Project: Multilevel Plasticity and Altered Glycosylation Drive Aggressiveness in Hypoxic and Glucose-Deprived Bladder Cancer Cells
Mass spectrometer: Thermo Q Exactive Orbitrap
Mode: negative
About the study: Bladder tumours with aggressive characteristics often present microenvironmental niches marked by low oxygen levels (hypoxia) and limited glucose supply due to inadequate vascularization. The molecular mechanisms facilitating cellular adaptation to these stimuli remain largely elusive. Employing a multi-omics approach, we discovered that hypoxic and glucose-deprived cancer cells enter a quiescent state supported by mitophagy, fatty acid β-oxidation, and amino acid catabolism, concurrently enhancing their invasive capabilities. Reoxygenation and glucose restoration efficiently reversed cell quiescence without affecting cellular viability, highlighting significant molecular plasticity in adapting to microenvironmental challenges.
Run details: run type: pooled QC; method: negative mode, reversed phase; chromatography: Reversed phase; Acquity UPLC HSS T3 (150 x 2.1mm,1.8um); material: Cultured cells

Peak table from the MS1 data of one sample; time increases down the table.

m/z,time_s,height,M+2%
217.884,76,3.2e5,-
169.899,76,2.8e5,-
137.035,76,1.5e5,-
113.023,76,1.2e5,-
183.877,76,1.0e5,-
223.918,77,4.8e5,-
208.954,77,4.0e5,-
342.045,77,3.8e5,-
144.959,77,3.0e5,-
254.976,77,2.6e5,-
418.031,77,2.5e5,-
149.003,77,2.2e5,-
226.981,77,1.8e5,-
203.005,77,1.8e5,-
283.930,77,1.5e5,-
211.894,77,1.5e5,-
225.916,77,1.5e5,-
256.937,77,1.4e5,-
200.922,77,1.0e5,-
372.975,77,9.7e4,-
318.908,78,1.1e5,-
270.955,78,9.7e4,-
161.875,80,3.6e5,-
275.881,81,2.2e5,-
303.084,81,1.5e5,-
130.874,81,1.4e5,-
212.939,81,1.3e5,-
124.885,81,1.1e5,-
201.802,82,4.4e5,-
179.842,82,4.3e5,-
153.912,82,1.1e5,-
185.878,82,1.0e5,-
226.824,82,9.6e4,-
206.840,82,9.6e4,-
223.840,82,7.0e4,-
248.910,82,6.9e4,-
222.830,84,4.0e5,-
234.856,84,1.8e5,-
145.880,84,1.3e5,-
291.867,84,1.1e5,-
